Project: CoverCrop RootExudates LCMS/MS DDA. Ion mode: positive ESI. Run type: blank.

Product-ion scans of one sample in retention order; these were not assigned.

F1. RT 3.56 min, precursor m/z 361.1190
107.0855:8.5 130.0372:7.8 141.0558:7.8 142.0088:7.8 144.1003:8.2 148.0619:7.8 157.1042:10.1 158.0654:7.5 167.0773:14.7 175.0780:8.8 192.0794:9.5 204.0875:8.8 211.9946:10.8 217.1319:9.2 218.0787:10.5 220.0686:9.5 220.1543:8.2 225.1107:10.1 231.0801:19.9 235.1178:11.1 244.1119:16.3 245.1341:19.6 248.0734:13.7 254.1631:8.2 261.1332:100.0 263.2284:11.8 279.1933:8.5 284.2307:27.4 299.1482:28.1 302.1710:9.5 317.1521:7.8 321.0569:8.8 321.6764:18.3 343.1911:14.1 344.1549:13.1 344.2422:17.0

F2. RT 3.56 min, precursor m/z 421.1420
107.0560:16.9 125.0577:24.2 149.0645:16.4 159.0415:15.6 163.0783:14.3 170.0867:14.3 208.0952:15.6 229.1178:12.5 234.0968:15.6 249.1063:14.3 259.1454:15.6 277.1948:16.0 278.0646:24.2 282.0176:16.0 319.1360:66.6 320.1371:16.4 321.1490:12.5 321.1747:16.9 334.6636:29.4 341.1835:12.1 348.1701:15.1 363.1551:100.0 363.1706:87.3 375.1271:14.7 375.2363:82.1 375.4576:40.2 376.0872:13.0 376.2399:12.7 377.1681:13.0 378.2231:22.5 392.2710:16.9 393.2429:18.6 394.2145:38.5 394.2344:39.2 403.2426:12.1 404.2337:14.3

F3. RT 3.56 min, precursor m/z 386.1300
99.0454:8.7 105.0352:6.1 112.0602:7.0 113.0285:6.5 120.0939:9.6 125.0892:7.4 125.0979:56.0 127.0892:6.1 133.0946:15.0 153.0865:17.1 161.0963:5.9 163.1045:9.8 168.1029:9.6 171.0990:10.6 171.1073:38.1 172.1053:14.3 174.0635:10.7 206.1128:6.0 207.1804:6.1 211.0751:7.2 225.2034:9.8 227.1234:13.2 227.1307:33.7 228.1331:6.3 245.1403:100.0 246.1374:8.7 246.1615:10.9 262.8364:7.2 278.1287:6.3 282.9780:9.8 304.0478:9.8 305.0446:7.0 307.0908:13.1 327.0502:11.6 327.1043:6.3 380.0853:12.4

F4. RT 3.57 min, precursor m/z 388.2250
89.0589:94.3 89.0659:45.4 90.0587:5.0 90.0637:5.7 112.1188:8.0 126.0989:4.2 130.0803:4.6 133.0862:100.0 133.1372:2.8 136.1233:4.1 147.0700:2.8 155.1038:2.8 157.0582:3.0 167.0710:5.7 177.1109:9.9 192.9981:4.5 197.1364:4.3 200.1452:4.3 201.1142:3.6 213.0936:3.2 227.1352:5.0 232.1303:3.6 241.1040:4.1 244.1596:4.4 252.1288:3.1 260.1426:3.2 262.0817:4.0 264.2041:3.2 264.9924:3.3 282.0735:2.9 307.1483:3.1 309.1263:3.1 315.1445:3.1 347.9911:5.3 371.2326:4.3 372.1088:6.2

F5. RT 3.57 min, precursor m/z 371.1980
89.0614:100.0 99.0467:8.7 114.0885:38.5 114.0956:99.6 115.0865:6.6 124.0102:6.1 124.0615:10.6 125.1155:16.9 132.0788:9.9 133.0896:50.2 136.0752:7.3 149.0309:13.6 172.8652:14.1 180.0610:6.6 210.1518:22.3 211.1452:8.9 214.1436:9.9 216.1719:6.8 222.1138:11.0 224.1290:13.6 226.9938:6.8 228.0599:11.7 228.1513:8.2 228.1635:37.8 233.0871:6.3 236.1125:5.9 254.0432:6.3 254.1551:6.3 263.0627:5.9 288.0956:6.1 291.0551:6.3 309.1952:8.4 310.0709:6.8 313.1644:11.3 328.2239:6.3 330.0945:6.6

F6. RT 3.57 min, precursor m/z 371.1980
87.0463:5.7 88.0460:10.0 89.0591:100.0 89.0663:43.0 107.0858:7.8 112.1077:9.7 112.1141:11.1 114.0905:63.0 114.1013:13.7 116.0611:9.8 123.0832:6.6 132.1065:8.6 133.0865:60.5 182.1576:10.7 189.0677:6.0 195.0692:6.0 197.0921:6.8 206.1298:9.0 208.1442:7.6 210.1619:6.0 211.1108:6.4 227.1874:7.2 228.1612:53.5 239.1538:9.6 248.9902:6.0 253.0236:7.4 255.0832:8.0 259.0529:11.9 262.0510:12.3 265.0133:6.0 276.1237:10.0 311.2261:5.7 322.1571:5.9 354.2031:6.6 355.1949:9.2 363.6780:5.9

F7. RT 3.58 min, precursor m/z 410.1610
68.0614:100.0 80.9472:39.3 95.0609:75.0 116.0744:48.2 160.0630:60.7 161.1430:71.5 165.0922:51.8 172.0378:53.6 182.1225:64.3 188.0728:46.4 199.1748:41.1 205.0907:57.3 207.0311:42.9 212.0204:91.1 213.1070:42.9 222.0176:64.3 226.0702:75.0 226.1438:42.9 230.0991:73.3 233.1213:50.0 237.9911:55.4 248.0826:44.7 253.1942:80.4 255.1346:44.7 268.1287:46.4 269.1129:39.3 271.0024:71.5 275.1440:58.9 279.1062:58.9 292.1884:53.6 311.1441:82.2 329.1248:64.3 349.2148:50.0 364.1462:48.2 392.1903:41.1 393.1922:45.8

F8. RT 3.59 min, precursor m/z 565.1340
177.0927:14.0 295.0753:20.1 296.0691:13.4 325.0771:20.1 349.0650:22.7 361.0784:22.9 367.0951:36.0 377.0685:12.5 379.0854:29.3 379.0994:16.6 380.0915:13.3 386.1643:14.0 397.0973:100.0 398.1502:14.8 403.0743:21.0 403.0947:19.4 409.0915:79.7 410.1003:18.4 411.1539:24.5 427.1163:30.1 433.0952:24.5 433.1074:20.2 439.1129:44.0 445.1068:41.9 451.1033:49.9 457.1101:28.2 469.1093:47.1 475.1068:12.9 485.9092:17.9 493.1112:38.5 499.1243:25.4 511.1206:47.8 529.1382:46.3 547.1376:14.5 547.2653:15.1 548.1953:13.2

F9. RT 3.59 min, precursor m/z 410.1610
85.0341:39.0 97.0275:40.2 100.1161:54.5 124.0458:33.8 127.0607:68.8 200.1275:57.1 205.0455:45.5 207.0609:59.8 226.0742:44.1 231.1057:31.2 239.0497:42.8 249.1655:37.7 251.1632:33.8 256.1534:55.8 261.1028:37.7 270.2108:77.9 279.7743:40.2 281.7970:36.4 289.0666:29.9 295.6919:67.5 312.0993:79.2 328.1430:31.2 328.2218:39.0 330.2162:29.9 335.1517:31.2 345.1778:100.0 350.1119:29.9 357.1912:40.2 374.2959:41.5 375.0565:32.5 375.1879:33.8 383.1688:35.1 387.1814:31.2 392.1641:37.5 392.1779:74.1 410.1589:40.2

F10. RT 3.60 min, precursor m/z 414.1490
72.0784:8.0 88.0379:9.6 93.0695:7.7 112.0717:8.9 112.1129:8.0 137.0983:10.5 153.0192:44.7 157.0090:14.4 171.0952:9.3 182.0518:8.6 193.0479:13.4 206.1124:17.6 227.0764:15.3 227.0846:9.9 238.0764:8.3 252.1188:100.0 252.1269:48.5 253.1196:41.1 254.0921:8.6 269.0980:8.0 278.0175:9.3 281.1037:10.9 281.1671:8.3 282.2523:8.3 303.1527:10.9 315.0736:57.9 315.1346:24.3 316.0678:22.0 320.1423:11.5 325.1902:8.0 359.1355:8.9 370.2623:25.2 376.6693:10.2 379.2553:23.0 397.1163:8.3 398.2412:10.5

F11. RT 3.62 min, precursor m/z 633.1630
85.0292:9.2 170.0458:9.2 185.0435:7.3 193.1254:7.3 257.0545:7.3 269.1667:8.1 348.0955:8.1 352.1123:9.2 353.0901:7.7 361.1378:15.1 368.1255:7.3 377.0677:9.9 387.1833:12.5 393.2029:14.3 407.1625:10.6 413.1135:7.3 427.1443:9.5 442.7308:15.8 446.1499:7.3 454.0439:9.9 463.1717:8.4 471.1342:15.8 472.0416:7.3 485.1414:7.3 492.0240:7.3 555.0677:14.3 571.7089:8.1 580.2161:8.4 587.1754:13.2 588.1266:9.2 592.1340:7.7 594.7360:8.8 600.2648:8.4 616.1882:9.9 616.2974:16.5 633.1605:100.0

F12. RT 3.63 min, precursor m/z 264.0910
79.0542:16.6 81.0688:27.9 91.0346:10.2 91.0533:32.3 91.0604:62.5 94.0613:6.1 98.0773:15.1 98.0966:100.0 99.1322:6.7 109.1023:12.3 118.9142:6.1 121.0662:7.7 133.0361:7.2 133.0718:6.1 133.9113:6.4 135.0118:6.9 137.0696:10.5 147.0417:10.5 148.1169:6.4 149.0078:6.9 149.0219:39.4 149.0355:7.7 150.0363:15.6 153.0744:10.5 159.0460:6.7 165.1106:9.0 166.0224:9.5 167.0829:7.2 173.1035:8.2 182.1144:12.6 182.1544:6.9 183.0848:11.3 199.0277:15.9 217.0324:12.8 234.0578:6.7 237.1136:7.4

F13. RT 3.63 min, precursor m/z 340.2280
96.0749:5.0 96.0841:25.3 97.0743:4.3 101.0627:4.5 111.0083:5.2 112.1117:4.5 113.1036:20.7 113.1111:6.8 114.0957:43.5 120.0866:6.4 121.0344:4.9 123.1186:4.1 141.1063:4.1 145.1088:3.2 147.9947:3.3 149.0236:13.6 150.0278:7.2 178.0967:6.3 185.0222:3.2 197.0434:3.3 209.1650:100.0 212.0641:3.8 226.1929:18.2 227.1697:5.9 227.1798:5.8 228.1571:9.7 250.1796:3.2 253.1272:7.2 258.0992:5.7 260.2076:4.5 273.0837:7.3 283.1676:5.0 295.2202:3.2 322.2531:46.8 323.0717:4.3 323.2531:14.7

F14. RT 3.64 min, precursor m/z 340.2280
67.0580:6.1 70.0701:7.8 96.0779:8.4 96.0847:25.2 97.0626:9.4 114.0892:19.4 114.0950:26.7 132.1120:6.5 149.0230:20.8 155.0872:7.8 169.0617:6.7 183.0728:5.8 184.1371:8.8 186.0666:6.7 193.1398:6.3 196.1774:5.8 197.1252:7.2 207.0628:7.0 208.1785:10.8 209.1630:100.0 209.1765:31.5 210.1762:11.0 215.0502:20.2 226.1946:14.1 227.1683:13.5 227.1779:43.7 227.1908:9.6 228.1616:17.3 228.1802:17.7 233.9872:10.5 242.1877:9.0 254.0596:9.2 259.0860:6.3 304.1942:9.8 322.2502:91.5 323.0622:6.7

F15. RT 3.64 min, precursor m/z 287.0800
55.0555:3.5 69.0646:4.0 98.0605:4.0 103.0461:3.3 107.0871:5.8 117.0728:8.2 120.0408:3.3 121.0678:4.0 125.9683:4.2 127.0895:3.2 129.0548:3.0 131.0213:3.5 145.0409:4.8 145.1143:3.2 150.0566:6.1 151.0876:7.2 153.0675:4.9 159.0934:4.6 160.0730:3.0 160.0796:4.0 167.0094:7.7 185.0675:4.0 187.1114:3.8 201.0090:4.8 204.1822:9.0 205.0923:3.0 206.0601:3.2 206.0813:4.0 206.1238:9.1 206.1797:3.0 228.1918:3.0 229.0705:100.0 230.0851:6.9 242.1407:3.0 269.1389:3.6 270.1341:3.5

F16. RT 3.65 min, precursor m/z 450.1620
86.1004:9.2 104.1063:15.9 104.1126:21.9 138.1319:5.9 142.1284:6.9 145.0985:3.7 194.0877:4.9 207.0788:3.9 211.1021:7.5 217.0704:4.4 223.1019:6.3 225.7949:7.9 251.1831:3.7 258.0817:7.5 266.1118:9.9 267.1170:22.9 267.1284:7.1 275.8595:4.3 277.1026:6.0 304.1081:4.5 322.6772:3.9 337.1085:7.1 346.2584:3.9 349.2636:4.8 376.2296:4.1 391.1142:100.0 392.1131:8.0 393.2164:10.8 403.2342:3.9 404.1706:7.6 405.1770:6.4 407.2193:4.0 409.1490:5.1 413.2001:7.2 420.6668:6.5 433.2444:11.3

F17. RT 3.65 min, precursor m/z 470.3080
83.0860:7.4 86.0617:4.1 100.1123:100.0 114.0914:7.3 128.0720:5.7 133.0865:21.0 148.0592:7.4 157.1331:4.4 176.0245:5.4 177.1129:3.9 183.1107:5.1 197.0584:5.6 209.1018:8.6 215.0978:5.4 216.0631:4.1 228.1699:15.5 229.1590:10.6 241.1554:6.9 257.9988:5.1 296.0871:6.0 342.2334:5.7 354.0361:5.0 358.2690:11.5 358.2852:4.1 362.1656:6.3 371.1252:6.2 373.1947:8.9 389.1533:4.1 403.2425:5.6 409.1908:4.2 429.0938:6.3 434.3062:5.0 435.2283:4.4 435.3385:4.7 453.1781:4.5 453.2233:5.0

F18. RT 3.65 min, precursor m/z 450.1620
86.0999:6.5 104.1079:45.1 124.1217:13.1 146.9819:12.8 175.0885:7.9 212.0090:9.5 221.1266:8.8 222.1623:6.8 244.1536:9.2 259.1846:11.5 260.0491:6.3 266.1123:6.8 266.1263:9.0 267.1323:11.1 271.2566:10.6 277.1999:6.3 302.0872:9.2 304.2242:8.3 315.1037:9.9 322.1440:13.1 324.1570:6.8 344.0419:10.1 346.1422:11.0 353.2395:6.8 363.2021:10.8 385.1248:10.6 391.1107:100.0 391.1333:13.5 393.1957:13.8 393.2120:7.9 405.1854:16.2 406.1825:7.7 432.2554:12.8 433.1086:10.1 433.1702:8.8 433.2044:9.6

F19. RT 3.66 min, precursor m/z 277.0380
81.0713:3.8 81.9601:4.3 82.0640:5.1 84.0450:13.0 103.0554:12.1 112.9844:3.8 114.0073:9.2 120.0813:100.0 121.0836:11.9 122.0551:5.3 123.0745:5.7 123.0828:12.0 123.0911:7.0 124.0801:10.2 124.0930:10.3 141.1169:13.4 146.0943:3.8 150.1327:5.6 163.9744:4.1 166.0835:4.5 173.0470:4.6 174.0603:3.8 177.1035:6.7 178.0697:3.8 178.0813:4.0 178.0922:4.0 195.0882:4.6 196.0858:11.0 199.0261:4.5 218.0919:5.4 221.0955:3.8 231.0715:4.5 232.1794:7.6 236.0716:4.1 238.1171:3.8 260.1800:5.6

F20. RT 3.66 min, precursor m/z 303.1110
91.0543:24.4 94.0700:29.1 122.0322:30.2 122.0601:24.4 123.0749:24.4 129.0697:50.0 130.0389:26.7 133.1050:32.6 141.1088:27.9 143.0605:33.7 149.0693:29.1 157.0519:44.2 161.0861:34.9 170.0264:31.4 180.0652:34.9 189.0565:32.6 200.0695:27.9 201.0861:37.2 202.8697:26.7 220.0956:29.1 220.9623:34.9 221.0963:59.3 222.0935:38.4 222.1158:100.0 223.0177:26.7 231.1261:66.2 240.1049:55.8 245.1470:38.4 253.1185:32.6 257.1436:27.9 258.1632:51.1 285.0681:27.9 285.1211:25.6 286.2276:25.6 287.1492:27.9 297.8029:27.9

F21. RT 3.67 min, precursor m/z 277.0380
71.0756:14.1 81.0455:8.3 84.0465:6.7 84.0533:8.4 93.0750:5.0 107.0772:4.2 120.0811:100.0 121.0357:7.3 122.0828:10.0 123.0826:14.9 124.0805:9.3 124.0877:6.7 131.0545:10.5 138.0940:7.7 139.0782:8.3 145.0977:6.3 149.9150:11.4 152.1132:5.0 161.0456:4.2 164.0673:4.7 165.1110:4.4 166.0525:4.8 166.0874:4.2 168.0664:4.2 171.0489:7.8 175.0218:7.7 176.1083:4.2 179.0937:4.8 195.0769:7.3 195.1124:4.4 196.1192:4.5 199.0308:11.7 201.0471:10.0 217.0941:8.0 218.1143:6.1 236.0715:7.5

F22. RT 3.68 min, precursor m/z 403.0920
87.0996:5.5 105.0430:13.1 119.0891:8.7 140.0748:5.7 142.0256:11.3 143.0220:7.6 161.1010:5.5 164.1454:6.0 165.0944:6.9 166.0900:6.2 166.1199:8.5 176.0611:6.7 193.0955:10.3 201.0927:6.4 205.9894:12.6 209.1425:8.0 212.0472:5.7 215.0589:6.4 229.0630:14.5 229.0720:16.4 231.1469:7.1 235.1245:6.0 236.0805:6.7 263.0521:6.2 269.1049:6.4 274.0500:5.5 287.1109:100.0 288.1180:20.7 299.0566:6.4 313.1177:8.7 327.0605:5.7 329.2249:5.7 385.1161:18.2 385.1882:7.6 385.6508:6.9 389.2104:8.3

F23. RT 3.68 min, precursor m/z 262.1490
81.0499:2.7 91.0525:5.6 91.0617:4.0 93.0683:6.3 96.0500:2.9 97.1049:3.1 106.0656:5.0 107.0753:6.7 110.0685:5.8 120.0843:2.7 121.0789:2.9 133.0796:2.6 134.0957:11.6 134.9933:4.3 136.0598:5.7 144.0808:2.7 152.0390:7.8 159.0899:4.3 162.0934:16.3 162.1037:7.3 163.0504:8.3 163.0871:5.1 163.1045:2.9 180.0208:5.6 180.1039:100.0 181.0494:5.9 181.0965:3.9 181.1059:8.0 188.0497:9.7 198.0567:2.9 202.1622:5.0 204.1763:2.9 214.0630:5.3 216.1432:2.9 216.1753:4.3 234.1583:4.3

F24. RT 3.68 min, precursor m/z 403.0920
88.0752:4.9 91.0541:4.2 107.0540:7.1 127.0363:4.5 128.0850:5.5 135.1184:7.1 174.0495:6.6 184.1337:4.9 196.0656:4.2 215.0586:8.1 216.0629:5.6 217.0586:6.3 221.1288:4.7 224.2170:4.9 229.0615:14.2 229.0686:38.4 229.0847:6.5 241.0910:6.0 247.0919:4.4 260.1161:4.4 265.1253:5.2 269.1045:6.2 286.1461:4.4 287.1119:100.0 288.1143:12.6 289.0328:4.4 304.1329:6.5 305.1497:6.5 305.1694:5.4 307.1884:8.7 313.1312:6.9 314.1284:5.4 315.1486:6.7 340.2068:7.7 363.1051:14.4 382.7635:6.5

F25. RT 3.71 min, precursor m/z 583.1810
81.0738:57.4 186.0672:90.7 243.1275:37.0 284.0057:42.6 287.0430:100.0 298.0833:40.7 348.0714:61.1 355.1647:66.6 355.2438:42.6 365.0666:66.6 365.1680:44.4 368.1828:38.9 382.1461:44.4 391.1017:37.0 414.2114:38.9 421.1928:64.8 434.2344:53.7 439.2049:50.0 439.3643:87.0 446.8566:37.0 451.1984:42.6 453.1796:38.9 484.1561:37.0 492.1624:42.6 493.1411:37.0 498.9318:40.7 501.7101:53.7 503.2323:59.2 508.2393:44.4 517.2448:50.0 544.7940:46.3 562.6094:55.5 566.1887:37.0 567.1555:44.4

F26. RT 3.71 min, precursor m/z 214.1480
55.0524:13.2 55.0568:8.8 69.0291:8.1 72.0812:4.8 79.0426:5.6 83.0866:38.8 83.0938:19.8 84.0962:5.1 85.0653:10.2 86.0959:4.8 88.0393:4.8 92.0560:4.8 93.0751:7.4 99.0043:5.1 103.0467:7.9 106.0683:15.5 112.1132:100.0 113.1145:7.1 114.0870:13.0 114.0974:19.7 119.0838:5.1 120.9359:7.1 123.0133:5.1 129.9851:5.1 132.1008:5.1 133.0773:4.8 144.0616:6.1 159.0809:9.9 165.9960:6.6 167.0781:6.4 168.0761:4.8 169.0879:8.1 171.0007:5.1 195.0305:5.1 196.0823:5.1 199.0261:5.1

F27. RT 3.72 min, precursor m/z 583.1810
149.0145:33.3 171.0586:68.0 187.1163:41.7 215.1482:43.1 223.1599:33.3 237.1634:27.8 268.1199:43.1 303.1440:48.6 313.1056:36.1 314.2267:26.4 338.1454:56.9 344.1393:27.8 350.1304:30.5 352.1495:27.8 357.1875:43.1 368.1277:29.2 389.1828:31.9 393.1395:34.7 410.1652:45.8 416.0148:44.4 422.2238:37.5 423.1853:83.3 445.2901:26.4 463.2589:81.9 467.2663:34.7 476.1739:100.0 479.0759:30.5 495.1811:27.8 503.2004:29.2 522.1204:37.5 542.1198:51.4 546.7599:51.4 566.5355:27.8 567.0944:31.9 577.9388:27.8

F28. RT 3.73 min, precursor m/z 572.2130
126.0520:3.3 132.1051:3.6 136.0753:2.5 178.1248:3.5 180.1333:2.2 190.1194:2.1 190.1305:2.3 208.1398:3.6 224.0050:2.7 226.1485:3.7 239.1857:3.1 244.1606:2.8 258.1202:2.1 354.2394:2.6 357.1288:2.7 374.1622:12.1 375.1674:3.2 384.6751:3.4 392.1734:67.2 393.1810:9.1 393.1954:3.6 396.2213:2.0 410.1885:2.6 428.2173:2.2 438.1229:2.1 462.2476:2.2 473.9591:2.6 495.9747:2.0 502.7013:2.2 518.2091:3.3 536.2151:22.1 537.2266:6.4 554.2251:100.0 555.2173:4.2 555.2341:5.4 572.2205:6.4

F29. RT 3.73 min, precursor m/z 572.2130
127.0449:2.5 130.0563:4.2 145.0704:3.2 149.0279:2.4 173.0661:2.8 190.1203:8.2 208.1376:8.6 244.1564:12.3 277.0067:2.6 296.0049:3.0 314.1070:3.1 327.1964:3.9 356.1581:3.4 374.1547:18.6 374.1714:21.6 376.1828:2.3 381.0660:2.9 392.1705:100.0 393.1577:3.6 393.1795:6.3 398.1107:2.6 407.2054:2.8 410.1772:7.2 429.0257:2.9 430.1773:2.5 435.1414:2.3 459.2059:2.2 487.2963:2.4 511.2128:2.7 513.0784:2.3 536.2139:17.8 537.2108:2.9 538.2302:5.6 554.2175:65.3 554.2403:26.2 555.2288:16.4

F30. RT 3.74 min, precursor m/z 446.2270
86.0949:24.7 87.0457:15.0 87.0507:41.6 89.0604:44.1 103.0354:51.0 103.0811:22.2 104.0472:25.3 112.1162:16.3 131.0690:20.3 133.0840:58.2 133.0892:88.0 155.0933:17.8 157.0546:28.2 175.0950:44.6 179.0292:64.9 191.0802:24.8 198.0751:31.2 207.0689:21.3 215.0551:86.7 217.0678:28.2 243.0815:21.0 255.0849:85.4 268.1186:80.7 273.0950:100.0 290.1597:23.3 293.1684:25.3 331.0718:16.3 343.1120:30.2 355.1405:22.3 389.0989:14.9 389.1268:20.3 402.1452:16.3 405.1472:18.3 428.1872:14.9 429.1828:19.8 429.2776:16.3

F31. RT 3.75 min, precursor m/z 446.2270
87.0484:23.6 89.0612:46.2 103.0366:30.9 103.0429:21.1 133.0859:40.8 147.0667:20.1 179.0314:98.2 191.0979:14.3 197.1070:12.2 199.0656:12.9 215.0555:68.9 217.0989:13.3 219.1214:17.9 226.1538:17.6 229.1238:14.3 243.0910:14.7 251.1065:17.6 253.0920:24.0 255.0821:22.4 272.1046:14.7 273.0472:12.2 273.0963:100.0 273.1654:17.2 284.1174:15.1 284.9800:12.2 330.1600:12.2 343.0978:37.6 346.1806:11.8 349.1428:13.6 359.1279:11.8 364.2422:13.3 385.2485:11.8 389.1018:18.6 428.2433:16.1 432.1983:17.9 446.2280:33.7

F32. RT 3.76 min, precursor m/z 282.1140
69.0442:2.8 81.0704:3.2 83.0908:3.3 86.0636:3.8 94.0775:3.5 103.0082:2.8 113.0275:4.4 113.0724:2.5 116.0156:7.7 122.1081:2.9 123.0797:2.8 137.0959:2.7 138.1372:3.6 149.0340:2.7 151.0413:2.9 152.1115:3.1 154.0664:11.8 154.0893:5.1 156.0816:3.6 158.0675:2.7 162.0880:2.7 163.1081:2.6 174.0494:2.9 177.0937:5.5 179.0391:3.0 182.0560:3.4 182.0992:3.0 183.0706:3.0 185.0878:6.1 187.1081:3.0 200.0731:100.0 201.0716:11.3 201.0891:13.5 201.1385:3.0 219.1223:3.7 265.1789:4.0

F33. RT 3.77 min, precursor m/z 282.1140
73.0111:2.2 77.0375:4.5 86.9889:2.5 87.9872:3.0 107.0478:3.8 107.0924:4.7 112.0787:4.1 112.1126:4.4 118.0690:6.0 126.1321:2.4 135.0831:2.2 146.0955:3.5 149.0235:4.3 154.0632:2.4 154.0685:6.2 155.0673:7.6 166.1243:2.4 180.0403:6.0 181.0738:4.4 184.1360:14.1 185.0824:6.5 186.1551:6.5 200.0699:100.0 201.0760:5.6 201.0846:6.4 201.1087:3.3 207.0255:2.6 224.1383:3.2 226.1559:2.5 234.1121:3.8 264.1437:3.8 265.1311:2.5 265.1453:2.5 266.1582:3.2 268.1550:2.6 270.9984:5.9

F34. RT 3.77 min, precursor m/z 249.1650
69.0430:38.9 69.0513:9.9 77.0397:8.5 83.0073:10.2 94.0693:33.3 99.0487:15.5 102.0418:6.4 111.0934:11.1 116.0621:8.5 122.0933:10.8 122.1026:12.3 129.0339:13.2 129.0695:6.7 131.0830:7.0 139.0052:8.2 141.0650:6.4 145.1021:7.6 149.0754:12.6 150.0588:15.8 151.1254:99.1 154.0649:7.6 157.0725:13.5 160.0374:6.7 167.0808:11.4 167.1213:100.0 168.9588:12.6 175.0826:7.0 186.0551:20.5 190.1667:9.9 191.0299:7.3 191.0424:7.3 204.0676:7.3 204.0867:6.7 207.1032:7.9 217.9750:9.7 232.1598:6.7

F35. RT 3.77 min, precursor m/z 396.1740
83.0840:9.1 97.0299:16.0 107.0486:5.0 108.0481:8.2 109.0253:5.1 112.1138:10.1 126.0569:44.2 126.0637:24.9 136.0879:6.4 144.0656:10.7 149.0205:5.5 179.0675:5.0 208.1291:18.7 208.1427:7.7 221.0644:5.1 224.0268:8.2 226.1356:5.0 227.1557:5.0 237.0695:5.5 238.0370:5.6 244.1625:10.9 264.1877:5.9 278.1040:8.3 279.0858:8.7 296.1279:6.4 312.1681:4.7 335.1400:6.4 360.1667:5.2 360.1858:39.0 361.1875:11.9 361.1969:6.3 378.1919:100.0 379.1606:4.9 379.1924:10.2 379.2041:6.4 396.1744:16.1

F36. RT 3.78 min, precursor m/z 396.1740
86.0987:10.4 98.0642:15.7 107.0538:9.3 126.0552:83.2 126.0660:21.3 127.0569:20.3 133.1062:9.0 134.0769:6.4 144.0680:8.6 149.0320:7.2 184.1008:6.4 197.1396:8.6 208.1327:28.9 215.1768:7.4 222.1110:7.6 226.1501:10.2 232.1393:8.2 239.0435:7.4 244.1466:7.6 244.1567:7.0 254.0008:6.6 256.0025:6.8 261.8519:7.2 283.1659:10.2 294.1195:6.4 325.1213:11.8 344.0791:7.2 360.1682:12.6 360.1788:8.7 361.1820:12.8 378.1768:14.0 378.1933:100.0 379.1721:6.6 379.1880:19.3 392.0897:8.0 396.1730:11.6

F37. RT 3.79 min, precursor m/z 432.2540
87.0470:3.0 89.0595:88.1 106.0813:3.4 133.0869:100.0 177.1126:11.3 177.1237:9.9 212.0977:2.3 283.0710:2.7 396.2052:2.2

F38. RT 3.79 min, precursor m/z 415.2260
73.0572:3.5 86.0977:5.2 87.0493:7.5 89.0606:99.4 90.0700:11.1 128.0806:3.5 133.0862:100.0 137.0583:5.4 150.0575:3.8 157.0472:4.3 158.1069:3.7 163.0155:7.5 183.0891:4.8 186.8673:4.5 195.0001:6.2 200.1444:3.8 209.0487:3.7 222.1647:5.8 229.0655:8.9 242.1384:4.0 246.1135:10.9 252.0562:10.8 252.1123:6.0 272.1255:6.2 283.0834:3.5 284.0689:4.0 288.0597:8.3 288.9774:5.5 299.1123:5.2 315.0724:3.7 327.2365:4.9 352.1652:4.0 355.2035:4.3 375.1469:5.2 397.1839:7.5 397.2369:5.1

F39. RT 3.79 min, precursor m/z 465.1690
106.0714:15.3 127.9559:8.5 173.0843:19.2 191.0418:8.2 191.1187:10.0 221.1262:10.7 224.1121:9.5 227.0626:10.7 239.2548:11.3 244.1578:13.1 254.1432:8.2 266.1492:22.3 275.1178:7.9 289.1345:8.5 290.1837:11.9 293.1728:15.6 303.2426:7.9 307.0605:13.7 325.1147:10.1 335.1985:11.0 342.9791:7.9 344.6958:9.5 363.1626:44.6 366.1438:14.0 369.1396:13.1 376.2742:13.7 388.1791:17.7 394.2171:12.2 401.1165:8.5 402.1394:9.8 405.1465:11.0 407.1881:100.0 430.2439:20.4 444.2779:10.4 447.1967:10.1 448.2018:8.8

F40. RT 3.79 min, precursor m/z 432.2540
89.0599:100.0 90.0659:3.2 133.0861:86.7 177.1134:15.7 178.1149:2.2 271.1259:2.3 293.1320:2.1
